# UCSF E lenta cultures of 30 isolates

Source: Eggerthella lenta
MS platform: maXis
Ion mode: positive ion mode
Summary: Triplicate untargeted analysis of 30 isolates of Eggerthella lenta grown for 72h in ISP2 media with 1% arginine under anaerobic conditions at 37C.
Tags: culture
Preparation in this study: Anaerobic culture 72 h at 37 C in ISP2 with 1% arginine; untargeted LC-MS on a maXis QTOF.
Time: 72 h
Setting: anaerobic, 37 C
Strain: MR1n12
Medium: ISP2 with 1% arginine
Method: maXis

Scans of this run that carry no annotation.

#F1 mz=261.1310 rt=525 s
95.089 7
117.053 4
120.091 4
123.041 5
123.076 8
143.085 6
147.079 5
161.072 6
165.094 4
177.016 8
196.011 7
202.196 3
219.891 7
219.996 4
261.132 100

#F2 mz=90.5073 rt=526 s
78.997 14
79.250 5
84.496 11
84.997 14
86.505 16
88.004 100

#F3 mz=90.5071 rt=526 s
79.000 87
84.946 23
87.990 22
88.005 100
89.001 74

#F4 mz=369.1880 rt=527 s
81.032 20
97.063 18
114.070 17
121.063 27
123.041 100
135.079 16
137.057 15
165.054 16
179.104 38
193.084 15
209.083 20
221.114 33
223.098 17
255.122 22
256.080 16
285.007 22
295.148 22
299.058 18
307.147 16
367.153 31
367.178 46
369.190 54

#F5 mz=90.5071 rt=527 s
78.998 8
79.997 19
88.003 100

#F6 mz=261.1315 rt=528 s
99.043 10
109.064 5
111.077 7
123.079 6
135.081 4
143.070 8
153.073 4
156.979 4
179.075 10
183.103 8
190.014 3
191.982 5
217.011 6
219.036 4
236.889 7
261.132 100

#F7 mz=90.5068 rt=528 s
84.947 28
88.003 100
89.002 42

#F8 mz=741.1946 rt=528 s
95.086 14
123.044 19
147.067 15
149.044 27
181.088 19
207.032 14
208.033 12
221.084 14
225.047 16
239.097 22
250.969 14
265.018 14
266.999 16
281.051 36
299.062 100
301.063 21
344.977 21
355.071 23
359.030 17
429.096 14
503.109 26
739.368 13

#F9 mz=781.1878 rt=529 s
123.042 6
191.002 7
195.098 6
225.044 7
255.120 10
268.001 7
268.997 6
281.049 7
282.057 8
285.014 11
299.069 13
300.065 7
355.069 14
356.076 6
371.101 7
372.103 13
373.102 15
385.185 7
445.119 8
693.995 22
694.997 6
781.186 100

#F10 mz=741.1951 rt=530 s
147.066 16
149.045 32
167.054 16
207.031 13
221.086 13
225.044 17
239.096 22
281.051 34
299.063 100
300.063 29
301.063 16
344.975 8
355.068 18
356.073 10
359.029 34
360.029 9
415.037 23
429.092 30
430.089 18
431.087 11
503.107 24
504.106 13

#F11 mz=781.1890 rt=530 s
115.075 9
123.041 16
137.057 10
207.036 11
223.064 14
225.045 11
237.111 8
266.017 8
266.999 19
268.991 9
282.050 9
299.066 17
301.055 9
355.071 9
356.076 18
371.099 14
372.101 10
373.093 17
399.205 10
447.119 17
693.991 29
781.194 100

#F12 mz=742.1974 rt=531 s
97.066 29
123.043 57
137.060 32
149.042 40
179.003 35
181.089 49
197.078 33
209.081 39
211.097 35
223.099 31
237.108 65
239.099 44
267.008 34
271.117 30
281.049 85
282.063 31
285.008 44
299.060 100
300.065 31
327.146 32
355.066 48
425.222 33

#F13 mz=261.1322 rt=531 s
83.084 7
107.087 7
111.048 7
113.063 8
124.089 7
125.055 11
130.950 9
136.119 6
143.972 9
157.117 6
160.087 7
165.002 11
189.064 5
193.107 10
203.105 7
243.890 10
261.134 100

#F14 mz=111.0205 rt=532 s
78.999 22
79.997 5
83.997 11
88.005 100
89.002 13
91.009 4
93.003 7
93.999 5
97.010 89
98.005 21
100.010 7
101.010 5
106.015 21
107.012 12
109.019 11

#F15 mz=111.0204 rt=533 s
78.999 25
83.997 11
88.004 87
89.001 26
93.002 7
97.009 100
98.006 18
98.997 14
100.012 17
101.010 7
106.015 29
107.015 5
109.020 9

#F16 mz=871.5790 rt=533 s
123.043 10
125.056 4
156.000 4
181.087 5
183.063 6
197.080 5
223.091 4
237.107 12
267.118 4
268.137 5
326.183 5
361.173 4
381.187 4
403.292 4
405.136 7
441.218 5
453.203 4
455.215 4
473.230 4
495.260 5
867.448 5
871.575 100

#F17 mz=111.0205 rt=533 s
78.999 40
79.996 6
83.997 13
88.004 98
89.002 20
93.002 6
97.010 100
98.007 32
98.962 7
100.014 21
106.016 27
107.016 5
109.018 7

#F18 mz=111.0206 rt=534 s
78.999 36
79.998 7
83.997 5
88.004 100
89.003 20
91.008 5
93.003 7
97.009 77
98.003 19
100.013 16
101.012 5
106.015 22
109.020 6

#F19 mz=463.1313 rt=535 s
95.086 24
97.065 24
99.046 19
123.042 31
151.025 26
191.001 71
207.033 98
223.066 72
224.067 35
225.043 57
226.047 22
237.114 18
267.001 19
271.113 17
281.052 74
283.035 31
299.063 100
301.069 33
355.071 28
461.227 29
461.266 31
461.352 21

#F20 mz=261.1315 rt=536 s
97.068 4
118.065 6
123.075 7
128.965 6
134.975 7
141.068 5
148.002 6
153.978 7
155.107 14
161.096 6
173.011 4
184.987 6
203.872 8
225.115 6
261.131 100

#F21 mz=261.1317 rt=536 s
101.059 2
107.071 6
123.082 4
133.972 3
137.097 5
143.071 6
144.073 5
161.059 4
165.095 5
181.068 3
183.090 5
193.953 5
200.068 4
222.002 3
261.133 100

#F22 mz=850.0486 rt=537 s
123.042 7
175.989 5
183.064 4
195.099 7
197.082 5
227.929 8
245.938 19
267.124 5
299.930 7
367.176 5
563.962 5
675.981 10
693.980 6
808.000 100
809.005 14
850.049 10

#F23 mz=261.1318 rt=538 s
105.073 5
115.076 4
129.991 4
133.931 6
148.104 3
163.004 4
185.089 6
186.987 7
191.972 2
205.123 13
218.079 4
224.110 6
245.161 6
259.119 4
261.130 100

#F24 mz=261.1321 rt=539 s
85.029 7
123.043 5
124.077 3
133.978 8
137.097 9
143.068 7
145.986 5
160.003 5
181.973 7
192.974 5
205.082 7
207.033 7
207.142 8
222.063 4
242.158 4
261.131 100

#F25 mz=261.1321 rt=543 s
95.048 5
105.031 6
107.084 2
123.118 4
126.089 6
154.063 5
157.101 3
169.085 4
169.124 4
183.108 6
201.072 2
201.114 3
205.123 5
209.054 4
210.886 2
223.092 5
227.021 5
243.158 3
254.053 3
261.132 100

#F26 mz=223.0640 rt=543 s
81.068 23
84.937 18
109.065 19
114.955 25
122.094 26
123.079 19
128.066 22
137.964 22
138.978 21
141.937 46
153.973 21
156.976 21
165.091 20
169.038 21
174.994 21
176.990 20
190.016 18
191.002 40
200.970 21
207.032 85
209.012 38
223.061 100

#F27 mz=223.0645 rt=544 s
83.927 19
111.043 17
119.085 23
122.103 16
123.082 31
137.007 16
137.966 22
138.057 17
139.054 18
155.979 16
161.966 23
169.952 26
178.956 18
182.958 24
183.963 20
190.999 67
191.974 16
192.001 23
200.970 61
207.033 100
208.037 27
209.011 53

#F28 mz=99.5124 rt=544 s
78.999 20
79.997 27
83.084 14
88.004 100
89.003 23
93.006 12
97.009 54
98.007 39

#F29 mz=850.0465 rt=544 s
95.048 6
109.065 7
123.041 6
123.080 5
137.060 8
164.961 5
175.993 7
197.077 5
212.920 6
227.925 14
245.937 16
247.929 7
248.917 8
251.126 8
271.116 6
299.924 5
323.145 7
455.226 5
675.966 9
808.002 100
809.005 25
850.052 8

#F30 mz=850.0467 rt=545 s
123.044 10
137.062 6
197.071 6
221.082 7
227.929 16
228.922 5
237.106 6
245.939 12
246.922 9
249.900 8
253.108 6
256.965 6
299.930 5
345.189 5
475.225 7
563.968 6
635.974 5
675.980 21
808.002 100
809.005 25
847.441 5
850.043 10

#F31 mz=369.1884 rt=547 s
97.064 38
97.105 22
121.103 20
123.041 100
123.084 50
125.024 19
179.064 25
181.082 29
193.084 23
195.101 19
209.084 40
237.115 36
255.123 54
266.994 20
279.159 23
293.171 20
309.169 19
355.083 28
367.142 25
367.178 40
367.213 31
369.192 79

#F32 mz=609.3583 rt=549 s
97.065 6
107.083 5
109.098 5
111.117 7
113.061 12
121.103 6
123.042 13
130.085 4
181.084 6
193.084 9
233.126 5
255.121 5
277.159 4
291.187 5
309.176 14
319.186 4
325.157 5
337.161 5
345.151 6
361.178 5
607.298 8
609.366 100

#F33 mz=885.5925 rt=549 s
101.060 16
121.101 9
123.043 20
137.056 18
181.085 12
195.097 11
206.012 8
209.075 12
221.113 10
247.054 8
253.103 9
267.148 10
292.964 8
337.162 11
405.138 9
459.224 10
471.225 8
843.982 11
883.447 13
883.577 9
883.759 8
885.592 100

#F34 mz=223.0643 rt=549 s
99.080 25
113.055 28
114.955 21
115.000 23
119.002 16
138.962 18
141.932 15
147.121 21
151.149 21
153.960 17
164.985 38
165.086 18
165.122 17
169.953 20
178.098 25
191.006 52
192.992 24
197.009 19
207.032 100
209.011 69
218.993 16
223.067 92

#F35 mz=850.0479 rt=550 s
111.078 5
123.041 13
124.046 4
180.068 4
195.101 4
212.917 4
225.935 5
227.926 14
245.936 7
250.913 4
256.967 4
299.927 5
469.197 5
489.234 4
543.966 10
583.974 4
675.973 11
676.981 5
693.991 4
808.002 100
809.007 19
850.049 10

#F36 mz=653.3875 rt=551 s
95.085 6
99.049 6
121.101 6
123.042 14
123.082 7
137.060 11
181.087 5
193.084 6
193.123 5
197.080 12
224.104 5
237.112 5
253.104 6
253.146 5
309.133 5
311.145 9
329.159 6
331.166 5
369.144 5
650.335 5
651.329 13
653.387 100

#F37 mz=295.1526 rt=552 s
123.041 35
125.098 22
153.051 13
167.108 16
177.089 12
179.067 25
181.083 16
195.107 32
209.076 13
221.118 21
225.048 18
235.137 29
237.117 17
248.987 16
256.267 14
261.228 16
279.229 13
281.050 19
283.026 22
293.134 30
293.164 12
295.152 100

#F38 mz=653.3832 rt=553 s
97.066 9
123.041 15
123.080 6
137.058 9
137.131 8
138.058 6
183.101 5
197.084 6
237.113 7
253.101 7
267.117 6
271.156 6
291.194 5
309.129 6
365.196 5
381.198 5
385.192 5
387.196 5
650.434 7
651.324 6
651.360 6
653.388 100

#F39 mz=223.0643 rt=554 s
102.949 19
103.982 22
105.070 17
114.957 19
118.983 21
137.965 17
162.974 16
163.966 17
164.967 18
172.973 18
176.988 17
183.100 28
191.000 33
191.967 20
196.120 22
198.977 21
207.034 100
208.034 32
209.020 40
209.040 28
210.013 29
223.064 75

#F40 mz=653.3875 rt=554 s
99.043 5
99.078 5
123.040 9
124.045 4
155.068 4
177.090 5
195.060 4
223.094 5
232.213 4
235.100 4
255.078 5
283.267 4
311.147 6
329.154 6
335.143 5
345.157 5
381.197 5
650.328 7
651.304 5
651.336 4
651.371 6
653.386 100

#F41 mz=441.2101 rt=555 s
97.064 37
99.044 48
109.099 29
121.101 27
123.041 52
123.078 44
125.058 60
137.059 65
137.098 45
165.052 40
177.087 44
193.079 31
237.106 100
249.152 34
251.089 47
255.125 41
277.141 40
311.151 45
351.175 27
439.181 27
439.230 96
441.208 84

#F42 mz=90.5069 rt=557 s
79.002 30
79.999 10
84.944 8
88.004 100
89.002 18

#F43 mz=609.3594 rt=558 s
97.067 5
97.102 7
99.042 4
111.079 5
113.062 6
115.080 4
123.043 12
123.084 9
137.058 15
140.051 4
177.092 5
181.089 5
197.077 4
238.991 4
255.123 5
283.265 5
307.154 5
311.152 6
321.178 4
333.207 6
354.157 5
609.361 100

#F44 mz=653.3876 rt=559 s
101.059 5
123.041 9
123.078 5
127.073 5
137.059 4
137.095 7
139.077 5
155.112 4
180.114 4
183.060 5
193.082 7
237.108 6
267.125 5
271.106 5
287.126 4
311.298 6
323.154 5
329.164 9
367.162 6
398.204 5
651.354 7
653.389 100

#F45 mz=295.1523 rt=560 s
80.022 31
81.068 29
97.064 21
123.084 43
135.121 35
139.076 22
161.140 17
165.050 22
179.075 23
183.030 22
190.998 23
195.099 21
217.131 17
220.085 22
237.113 20
237.159 24
248.994 19
261.154 18
277.139 23
293.137 84
293.172 49
295.152 100

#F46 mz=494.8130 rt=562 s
83.086 46
97.065 56
101.059 42
121.064 42
123.041 100
123.082 50
123.116 34
137.059 62
179.077 48
197.081 66
208.885 47
215.790 72
223.171 34
251.126 45
279.799 38
295.160 41
381.801 59
426.799 99
471.798 60
489.807 84
492.274 35
493.228 78

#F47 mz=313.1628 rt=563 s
99.044 27
111.044 23
123.042 36
123.080 47
135.083 13
135.114 11
137.057 21
137.096 24
138.065 26
147.117 13
153.093 17
159.116 13
181.084 83
195.103 13
195.136 12
197.084 14
207.033 22
209.121 11
225.042 22
255.122 32
311.147 35
313.164 100

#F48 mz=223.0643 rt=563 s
84.938 18
115.962 31
116.973 20
123.080 45
125.066 20
134.995 16
137.958 15
138.099 19
151.021 15
151.973 16
153.044 25
157.013 28
163.147 17
178.967 25
179.980 19
182.961 16
183.106 25
191.002 100
194.997 20
207.031 47
209.032 21
223.065 43

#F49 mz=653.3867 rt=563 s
123.045 6
123.080 5
125.097 7
137.058 6
154.062 5
165.981 5
181.085 4
209.084 4
237.114 5
255.123 4
279.154 4
283.263 6
295.152 5
329.157 4
337.163 5
345.151 5
351.171 6
363.183 6
383.216 6
385.180 6
651.331 4
653.389 100

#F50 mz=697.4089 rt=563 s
104.999 6
115.077 7
123.040 13
137.095 17
157.088 6
181.088 10
215.020 5
253.105 8
255.115 5
265.100 7
293.132 5
311.295 25
312.297 7
338.164 8
349.162 6
353.168 5
367.173 7
369.152 6
417.203 7
420.184 6
694.621 10
697.414 100

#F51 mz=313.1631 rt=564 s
95.049 43
97.063 72
109.061 24
119.086 26
123.043 32
123.083 71
137.059 86
161.099 33
163.081 24
164.087 27
177.128 29
181.081 100
197.131 24
223.097 55
225.043 65
237.113 32
239.129 33
253.099 40
255.135 26
299.062 49
311.149 80
311.192 27

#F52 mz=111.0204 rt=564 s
79.000 24
79.997 22
83.996 10
88.004 100
89.002 19
91.009 7
93.002 13
97.010 93
98.007 41
98.999 8
100.015 14
101.011 6
106.015 36
107.014 10
109.021 9
111.023 9

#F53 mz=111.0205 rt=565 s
78.999 56
79.999 5
80.996 5
83.996 11
84.994 8
88.005 100
89.003 34
91.008 6
97.010 91
98.004 24
98.998 4
100.013 12
106.015 40
109.020 7

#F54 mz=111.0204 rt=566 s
79.000 22
79.997 13
83.997 19
88.004 99
89.002 31
93.003 5
97.010 100
98.006 23
98.998 5
100.014 4
106.014 20
107.012 12
109.020 6

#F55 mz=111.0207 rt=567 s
78.999 36
79.998 7
83.996 14
88.004 100
89.002 24
93.002 4
97.010 99
98.005 35
100.015 13
101.011 8
106.014 15
107.012 8
109.019 10

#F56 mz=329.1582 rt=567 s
80.024 23
91.056 18
99.045 18
113.060 13
121.061 15
123.048 11
123.081 20
124.086 18
137.057 26
169.125 15
181.084 15
183.060 14
197.083 15
199.098 11
245.884 13
253.098 11
255.117 13
261.904 12
262.898 11
263.895 20
327.142 17
329.160 100

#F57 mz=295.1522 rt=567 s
99.081 27
117.072 21
123.042 35
123.078 34
123.120 18
165.091 28
168.135 19
173.105 26
195.107 30
205.015 40
221.112 39
221.163 18
223.036 21
223.131 21
235.130 42
247.964 18
279.235 21
281.057 28
283.027 21
293.132 19
293.177 47
295.151 100

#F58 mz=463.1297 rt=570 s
121.100 17
123.041 20
135.120 19
149.046 35
190.999 35
197.078 19
207.030 75
223.066 100
225.046 97
226.042 20
227.037 24
235.129 19
248.988 21
266.991 19
281.049 28
285.010 19
297.083 37
299.056 38
299.078 28
300.062 40
355.071 37
461.235 43

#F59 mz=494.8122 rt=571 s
93.068 23
95.086 28
99.043 32
109.062 24
113.060 30
123.039 43
127.072 28
137.056 28
172.862 24
179.068 27
193.091 31
209.078 53
215.789 29
237.110 31
251.088 24
336.799 23
363.789 33
381.800 100
426.796 79
471.802 39
489.814 64
493.224 75

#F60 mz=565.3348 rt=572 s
85.104 5
95.089 11
97.066 8
99.043 5
113.059 5
123.040 10
125.060 6
139.039 5
141.091 5
169.092 6
179.111 5
193.081 9
246.080 5
255.051 5
265.101 5
282.278 16
309.130 7
310.315 7
315.146 6
340.933 5
563.240 7
565.334 100
